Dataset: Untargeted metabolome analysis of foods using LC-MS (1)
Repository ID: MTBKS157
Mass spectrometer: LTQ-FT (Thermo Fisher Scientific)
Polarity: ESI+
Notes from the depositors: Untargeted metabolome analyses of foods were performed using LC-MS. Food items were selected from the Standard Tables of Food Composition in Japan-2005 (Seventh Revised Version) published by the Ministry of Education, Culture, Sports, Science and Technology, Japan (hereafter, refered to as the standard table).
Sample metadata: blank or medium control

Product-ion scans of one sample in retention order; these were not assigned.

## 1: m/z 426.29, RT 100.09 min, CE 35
```text
[161.11,7];
[171.00,5];
[242.12,5];
[243.08,9];
[249.20,10];
[281.53,6];
[290.30,11];
[301.27,6];
[339.12,20];
[356.75,22];
[370.49,7];
[377.17,6];
[396.42,19];
[408.23,100];
[409.48,11]
```

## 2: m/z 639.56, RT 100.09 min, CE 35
```text
[229.15,6];
[274.10,5];
[318.96,5];
[327.35,6];
[328.00,5];
[329.06,5];
[332.60,5];
[359.18,8];
[371.14,19];
[389.33,28];
[406.90,18];
[430.09,4];
[509.28,5];
[540.23,6];
[579.30,10];
[603.43,8];
[611.34,29];
[621.49,100]
```

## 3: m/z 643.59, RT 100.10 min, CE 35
```text
[192.53,91];
[295.15,100];
[409.72,94];
[508.39,98];
[624.87,100]
```

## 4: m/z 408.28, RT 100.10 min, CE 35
```text
[133.19,13];
[139.09,5];
[151.13,7];
[214.37,6];
[215.08,29];
[253.13,9];
[279.33,12];
[281.35,16];
[301.69,13];
[315.10,35];
[343.16,14];
[352.10,8];
[355.23,17];
[358.88,6];
[373.06,18];
[377.32,100];
[390.49,39];
[391.24,7]
```

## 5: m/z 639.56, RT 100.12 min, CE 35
```text
[231.05,8];
[259.87,12];
[301.43,15];
[319.30,10];
[325.30,6];
[326.94,6];
[389.26,88];
[470.15,18];
[471.25,6];
[535.31,7];
[593.38,14];
[608.13,6];
[611.39,7];
[614.02,10];
[621.55,100];
[622.40,6]
```

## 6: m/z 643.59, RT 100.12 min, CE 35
```text
[355.21,44];
[381.88,27];
[437.23,49];
[454.26,19];
[460.56,26];
[467.99,100];
[565.22,18];
[594.55,17];
[608.46,32];
[612.28,70];
[625.28,27];
[626.54,35];
[643.85,35]
```

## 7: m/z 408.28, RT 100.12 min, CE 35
```text
[121.24,11];
[183.36,13];
[194.94,29];
[199.08,18];
[245.23,13];
[247.81,12];
[265.53,18];
[279.44,11];
[281.12,12];
[313.19,20];
[318.83,13];
[341.20,18];
[355.39,20];
[358.28,19];
[377.33,100];
[385.11,10];
[390.65,38];
[391.35,16]
```

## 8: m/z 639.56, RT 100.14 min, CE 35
```text
[202.99,8];
[283.56,11];
[303.07,9];
[305.36,10];
[309.25,13];
[370.83,11];
[371.50,13];
[374.41,9];
[389.31,78];
[407.23,8];
[502.88,13];
[568.92,18];
[579.33,11];
[610.99,29];
[611.71,41];
[621.72,100];
[622.41,8];
[633.79,8]
```

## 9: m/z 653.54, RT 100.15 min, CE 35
```text
[188.95,13];
[327.05,11];
[348.27,32];
[371.18,16];
[389.62,10];
[401.39,22];
[404.73,16];
[407.13,16];
[425.44,13];
[439.79,13];
[443.27,29];
[471.28,15];
[481.54,18];
[498.73,30];
[535.60,10];
[599.86,28];
[617.25,49];
[635.66,100]
```

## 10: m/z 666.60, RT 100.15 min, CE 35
```text
[211.34,40];
[244.20,5];
[368.50,16];
[406.10,18];
[439.18,41];
[501.48,15];
[544.25,7];
[594.17,9];
[598.90,20];
[620.72,26];
[636.75,7];
[641.03,28];
[648.23,15];
[649.58,100]
```

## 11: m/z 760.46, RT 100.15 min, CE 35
```text
[251.43,36];
[297.36,20];
[355.14,22];
[419.47,15];
[447.14,56];
[477.01,15];
[500.56,33];
[505.24,15];
[523.31,30];
[535.45,50];
[593.01,22];
[595.20,86];
[639.12,75];
[715.44,27];
[736.98,29];
[742.19,42];
[742.79,16];
[743.47,100]
```

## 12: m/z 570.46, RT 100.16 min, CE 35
```text
[177.11,4];
[240.68,6];
[309.16,11];
[333.39,5];
[355.21,14];
[371.23,7];
[399.23,5];
[467.54,9];
[481.49,6];
[527.39,5];
[552.19,11];
[553.48,100]
```

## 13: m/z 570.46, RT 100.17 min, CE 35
```text
[227.31,8];
[315.14,5];
[330.63,5];
[460.88,5];
[521.45,5];
[529.02,4];
[533.77,4];
[534.82,7];
[552.70,15];
[553.37,100]
```

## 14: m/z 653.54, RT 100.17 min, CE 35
```text
[265.39,11];
[395.42,12];
[396.34,8];
[401.38,12];
[431.63,19];
[439.46,7];
[441.00,9];
[453.51,17];
[459.22,10];
[471.66,24];
[523.40,11];
[537.30,17];
[581.55,7];
[597.44,31];
[599.71,29];
[611.11,9];
[632.34,9];
[635.50,100]
```

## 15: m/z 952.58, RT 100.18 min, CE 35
```text
[313.18,11];
[375.40,15];
[441.23,5];
[477.21,34];
[565.09,6];
[567.44,30];
[629.25,8];
[639.17,14];
[645.84,8];
[652.99,12];
[697.91,18];
[701.48,11];
[831.41,10];
[933.89,8];
[935.75,100];
[936.61,6]
```

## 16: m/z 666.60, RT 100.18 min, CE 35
```text
[263.39,52];
[279.40,42];
[281.29,44];
[311.34,49];
[373.49,31];
[385.42,100];
[403.38,69];
[407.55,30];
[464.63,59];
[465.49,53];
[566.47,49];
[574.80,60];
[605.37,31];
[609.68,35];
[611.34,32];
[625.27,28];
[648.63,51];
[666.90,62]
```

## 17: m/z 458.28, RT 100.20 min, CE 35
```text
[139.27,27];
[158.76,31];
[186.98,26];
[194.23,33];
[206.03,27];
[327.20,32];
[333.25,41];
[358.14,24];
[391.05,64];
[394.31,50];
[407.33,33];
[408.53,26];
[422.64,30];
[423.26,22];
[426.20,61];
[430.87,24];
[440.27,100];
[441.26,71]
```

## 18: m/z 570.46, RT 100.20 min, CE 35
```text
[309.11,4];
[333.30,5];
[371.26,10];
[500.02,4];
[503.11,6];
[507.02,7];
[524.05,6];
[552.59,14];
[553.36,100]
```

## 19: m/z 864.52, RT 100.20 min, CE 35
```text
[433.29,9];
[477.43,12];
[637.11,4];
[639.21,18];
[743.38,16];
[847.41,100];
[864.91,9]
```

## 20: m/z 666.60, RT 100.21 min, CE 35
```text
[217.15,15];
[311.50,7];
[337.46,9];
[469.24,19];
[477.87,10];
[499.32,19];
[521.49,17];
[586.40,41];
[618.63,34];
[621.04,26];
[623.44,22];
[635.78,33];
[649.70,100]
```

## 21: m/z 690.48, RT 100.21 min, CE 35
```text
[203.54,52];
[239.39,100];
[351.14,35];
[364.07,13];
[406.59,99];
[457.55,19];
[465.41,33];
[527.52,73];
[531.60,44];
[545.19,33];
[560.46,14];
[568.38,38];
[569.43,35];
[630.56,32];
[637.41,35];
[672.34,96];
[673.23,99];
[673.85,17]
```

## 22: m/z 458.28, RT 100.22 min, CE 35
```text
[136.97,10];
[161.21,16];
[171.18,12];
[197.42,9];
[204.73,14];
[207.00,11];
[310.77,11];
[337.33,12];
[361.38,13];
[373.31,10];
[391.57,11];
[423.28,10];
[426.25,22];
[427.40,14];
[439.29,55];
[440.23,100];
[441.25,65];
[441.91,11]
```

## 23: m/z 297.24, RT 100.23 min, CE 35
```text
[197.26,13];
[239.17,9];
[279.09,100]
```

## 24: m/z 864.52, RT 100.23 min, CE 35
```text
[329.46,8];
[373.26,7];
[543.40,4];
[699.32,30];
[743.33,21];
[845.60,6];
[847.42,100]
```

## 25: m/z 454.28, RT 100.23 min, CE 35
```text
[132.73,20];
[141.06,23];
[186.97,20];
[193.40,32];
[197.32,18];
[266.27,21];
[285.94,25];
[367.35,28];
[381.57,19];
[391.10,38];
[395.04,43];
[405.02,42];
[407.99,21];
[418.91,40];
[421.15,22];
[423.15,25];
[435.47,77];
[436.21,100]
```

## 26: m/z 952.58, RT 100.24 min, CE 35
```text
[311.31,22];
[339.10,22];
[357.33,41];
[447.31,19];
[465.59,27];
[611.55,32];
[638.73,32];
[665.58,45];
[697.40,15];
[701.49,21];
[785.09,43];
[831.42,84];
[876.72,15];
[935.32,100];
[936.02,21];
[952.81,12]
```

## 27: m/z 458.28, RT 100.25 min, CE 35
```text
[143.03,32];
[155.96,20];
[167.17,20];
[208.35,33];
[218.12,33];
[230.05,21];
[283.63,10];
[322.34,35];
[354.97,47];
[393.61,21];
[395.30,78];
[408.85,34];
[416.85,61];
[440.10,100];
[441.43,41]
```

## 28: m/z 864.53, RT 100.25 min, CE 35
```text
[333.16,6];
[462.43,7];
[637.37,7];
[653.87,9];
[743.11,12];
[750.39,6];
[797.87,14];
[847.29,100]
```

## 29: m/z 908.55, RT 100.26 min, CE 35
```text
[251.68,9];
[311.28,7];
[334.63,7];
[355.03,20];
[373.18,11];
[491.12,10];
[567.21,9];
[653.19,17];
[660.85,12];
[741.78,12];
[743.21,11];
[787.05,63];
[820.25,23];
[861.95,15];
[873.41,21];
[891.27,100];
[891.91,7];
[908.89,18]
```

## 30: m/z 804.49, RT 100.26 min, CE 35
```text
[436.31,21];
[475.52,22];
[501.17,13];
[549.30,7];
[595.57,25];
[655.13,26];
[683.50,51];
[697.70,18];
[699.29,25];
[717.60,5];
[719.57,14];
[771.56,16];
[785.63,11];
[787.06,100]
```

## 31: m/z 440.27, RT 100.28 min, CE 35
```text
[181.02,11];
[213.28,12];
[276.99,15];
[281.10,12];
[297.29,10];
[336.98,20];
[338.25,9];
[366.47,23];
[380.34,12];
[381.26,11];
[382.32,11];
[384.96,17];
[391.29,10];
[399.02,12];
[408.39,28];
[409.08,20];
[422.25,100];
[423.33,18]
```

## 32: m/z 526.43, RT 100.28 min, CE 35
```text
[327.17,4];
[382.63,5];
[495.30,8];
[508.73,25];
[509.41,100]
```

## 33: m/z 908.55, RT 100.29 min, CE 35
```text
[329.31,39];
[373.29,12];
[381.27,9];
[477.35,7];
[523.00,6];
[567.10,5];
[683.20,9];
[697.18,12];
[743.08,5];
[787.51,43];
[799.24,6];
[891.24,100]
```

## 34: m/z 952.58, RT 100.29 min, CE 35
```text
[271.23,31];
[353.54,11];
[373.33,20];
[431.28,19];
[476.95,22];
[505.37,10];
[567.13,12];
[697.71,30];
[708.79,13];
[740.45,21];
[785.46,18];
[831.62,29];
[880.93,18];
[903.00,15];
[921.60,21];
[934.39,52];
[935.69,100];
[952.23,46]
```

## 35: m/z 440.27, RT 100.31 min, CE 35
```text
[135.13,8];
[136.98,16];
[161.19,13];
[177.00,18];
[183.23,7];
[191.09,8];
[215.13,10];
[239.17,10];
[277.23,41];
[327.31,13];
[353.57,7];
[372.98,17];
[384.94,10];
[404.45,20];
[405.11,10];
[408.45,25];
[409.45,25];
[422.10,100]
```

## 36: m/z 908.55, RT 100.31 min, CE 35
```text
[476.96,6];
[523.24,9];
[567.39,6];
[595.43,7];
[611.30,6];
[655.70,10];
[715.04,5];
[787.42,16];
[847.29,12];
[849.87,13];
[891.39,100];
[908.60,7]
```

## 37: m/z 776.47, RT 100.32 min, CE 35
```text
[326.57,4];
[372.82,4];
[375.23,6];
[387.59,12];
[397.35,7];
[477.80,7];
[501.69,5];
[507.58,4];
[521.40,8];
[529.58,6];
[539.60,9];
[550.85,4];
[567.47,5];
[655.37,48];
[708.44,9];
[745.31,8];
[757.55,4];
[759.34,100]
```

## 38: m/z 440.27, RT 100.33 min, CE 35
```text
[164.85,19];
[168.93,12];
[183.04,15];
[207.17,12];
[216.63,31];
[259.22,14];
[260.20,27];
[263.39,10];
[268.01,19];
[295.31,19];
[339.65,20];
[386.96,13];
[395.49,48];
[404.66,40];
[409.08,40];
[421.91,100];
[422.62,48];
[423.70,15]
```

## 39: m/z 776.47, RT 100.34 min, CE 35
```text
[269.13,6];
[309.31,4];
[329.09,6];
[448.72,5];
[463.27,7];
[510.35,4];
[523.03,5];
[551.13,8];
[566.69,4];
[655.40,21];
[708.60,5];
[738.45,8];
[759.24,100]
```

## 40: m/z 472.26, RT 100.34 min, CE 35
```text
[183.06,24];
[187.11,26];
[203.44,17];
[209.34,39];
[247.03,37];
[318.00,16];
[327.47,14];
[369.23,17];
[379.12,37];
[381.41,16];
[383.55,18];
[405.59,28];
[418.37,39];
[431.22,13];
[441.49,68];
[454.33,100];
[455.30,19];
[471.88,27]
```

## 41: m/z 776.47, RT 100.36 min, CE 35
```text
[287.45,8];
[309.48,17];
[461.38,9];
[464.17,5];
[477.76,12];
[517.49,4];
[551.25,11];
[571.30,5];
[591.33,4];
[655.21,100];
[710.47,5];
[741.51,5];
[743.48,4];
[757.48,10];
[758.66,30];
[759.34,97]
```

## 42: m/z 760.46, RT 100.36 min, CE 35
```text
[220.98,16];
[250.99,9];
[311.56,33];
[416.97,12];
[447.15,14];
[462.49,10];
[611.23,14];
[637.33,6];
[639.16,4];
[656.46,23];
[674.82,6];
[699.90,29];
[715.38,7];
[725.31,15];
[741.67,6];
[743.31,100]
```

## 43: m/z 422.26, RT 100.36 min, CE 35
```text
[147.07,25];
[154.98,47];
[208.87,23];
[239.25,32];
[261.45,69];
[265.23,26];
[295.31,29];
[309.64,47];
[314.94,22];
[327.33,42];
[343.32,38];
[355.18,31];
[357.42,66];
[365.31,27];
[373.12,100];
[387.32,24];
[404.03,34];
[404.63,94]
```

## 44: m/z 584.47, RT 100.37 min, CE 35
```text
[198.93,5];
[221.17,6];
[287.07,8];
[292.91,6];
[315.12,4];
[318.27,5];
[333.06,4];
[379.34,4];
[433.27,13];
[451.59,7];
[526.56,5];
[549.38,6];
[553.34,18];
[566.59,21];
[567.29,100]
```

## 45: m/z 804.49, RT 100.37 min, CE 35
```text
[275.25,6];
[298.17,8];
[329.11,5];
[370.43,6];
[401.18,5];
[415.17,8];
[441.09,7];
[537.68,6];
[590.23,14];
[655.19,15];
[683.15,20];
[699.38,9];
[700.27,8];
[729.59,5];
[758.48,4];
[770.70,8];
[787.17,100];
[787.85,12]
```

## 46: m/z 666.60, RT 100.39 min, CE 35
```text
[245.37,17];
[283.58,10];
[311.53,27];
[313.11,69];
[340.42,20];
[413.30,14];
[427.73,10];
[543.15,36];
[589.84,17];
[617.53,20];
[631.05,100];
[648.52,88];
[649.25,43]
```

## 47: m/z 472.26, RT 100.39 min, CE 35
```text
[148.86,11];
[181.01,10];
[191.29,12];
[298.12,10];
[309.32,12];
[347.11,14];
[383.30,11];
[391.48,9];
[407.74,18];
[423.42,33];
[430.85,9];
[437.22,14];
[440.23,30];
[441.19,28];
[442.55,13];
[445.34,10];
[453.76,39];
[454.87,100]
```

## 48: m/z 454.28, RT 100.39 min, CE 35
```text
[132.97,12];
[149.42,11];
[151.23,20];
[169.18,22];
[222.95,9];
[225.14,18];
[230.99,25];
[242.90,10];
[245.22,8];
[282.83,12];
[329.09,12];
[370.28,33];
[371.13,10];
[395.50,24];
[400.87,10];
[419.14,50];
[423.30,85];
[436.09,100]
```

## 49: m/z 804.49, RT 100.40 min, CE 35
```text
[311.11,7];
[373.17,10];
[537.79,4];
[550.55,9];
[569.29,7];
[653.39,9];
[698.31,10];
[730.48,9];
[787.37,100]
```

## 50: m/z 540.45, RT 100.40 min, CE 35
```text
[273.30,6];
[300.72,10];
[315.18,6];
[347.16,7];
[389.21,9];
[449.06,6];
[473.38,5];
[491.30,14];
[498.86,6];
[509.34,39];
[522.77,56];
[523.42,100]
```

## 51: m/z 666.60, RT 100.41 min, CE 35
```text
[199.17,16];
[227.15,30];
[311.49,35];
[313.00,26];
[327.29,16];
[391.31,13];
[438.54,20];
[446.73,10];
[473.31,7];
[581.64,100];
[606.54,53];
[631.17,22];
[635.20,19];
[648.48,28];
[649.50,62]
```

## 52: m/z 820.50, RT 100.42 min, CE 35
```text
[265.09,6];
[329.26,10];
[333.28,8];
[353.11,20];
[400.74,15];
[459.36,21];
[477.53,23];
[479.04,10];
[595.20,13];
[600.64,10];
[608.97,11];
[655.27,14];
[699.35,76];
[714.95,15];
[785.14,7];
[788.62,5];
[803.10,100];
[803.72,14]
```

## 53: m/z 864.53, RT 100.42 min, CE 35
```text
[308.99,6];
[313.09,24];
[354.00,6];
[375.48,15];
[478.11,13];
[697.85,15];
[700.27,8];
[743.14,41];
[744.40,77];
[769.37,11];
[815.82,7];
[846.89,24];
[847.53,13];
[848.37,100];
[864.81,28]
```

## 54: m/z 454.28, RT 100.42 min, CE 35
```text
[133.13,8];
[148.06,14];
[154.38,8];
[165.16,13];
[183.18,10];
[209.03,11];
[259.09,9];
[275.41,11];
[317.96,10];
[377.39,23];
[400.96,20];
[412.77,10];
[413.56,9];
[418.97,10];
[422.20,9];
[423.23,100];
[436.01,94];
[437.25,25]
```

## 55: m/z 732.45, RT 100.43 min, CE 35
```text
[397.33,9];
[433.24,6];
[440.43,6];
[507.29,9];
[580.57,8];
[596.38,6];
[611.30,100];
[695.39,5];
[696.53,4];
[697.13,6];
[700.93,7];
[713.58,17];
[714.44,5];
[715.42,62]
```

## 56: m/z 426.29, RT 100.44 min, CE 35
```text
[135.35,24];
[142.92,43];
[191.50,26];
[217.15,24];
[269.89,30];
[281.09,16];
[381.03,25];
[389.37,71];
[390.24,100];
[391.17,34];
[406.28,55];
[408.18,95];
[409.14,86]
```

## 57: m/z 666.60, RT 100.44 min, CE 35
```text
[257.23,44];
[317.50,52];
[415.19,36];
[473.42,100];
[497.82,27];
[498.89,72];
[525.58,43];
[563.22,66];
[593.25,41];
[608.76,74];
[611.94,54];
[617.01,48];
[619.02,56];
[620.40,45];
[625.58,30];
[630.70,34];
[631.81,91];
[648.94,97]
```

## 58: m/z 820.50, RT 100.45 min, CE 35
```text
[288.18,5];
[311.04,7];
[463.30,8];
[477.15,5];
[531.52,9];
[578.37,8];
[588.77,6];
[595.54,26];
[617.81,15];
[699.27,62];
[715.25,12];
[762.59,10];
[770.10,5];
[802.59,28];
[803.36,100]
```

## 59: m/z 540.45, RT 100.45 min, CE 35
```text
[191.19,7];
[313.98,6];
[326.98,7];
[389.32,4];
[421.07,4];
[509.32,37];
[522.40,19];
[523.33,100]
```

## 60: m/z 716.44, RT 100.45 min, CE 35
```text
[228.75,9];
[383.67,14];
[414.46,11];
[416.71,17];
[463.36,16];
[508.23,19];
[536.25,11];
[551.95,8];
[565.08,15];
[567.36,8];
[595.34,10];
[607.70,17];
[611.33,23];
[621.41,11];
[671.54,17];
[697.40,23];
[698.60,17];
[699.31,100]
```
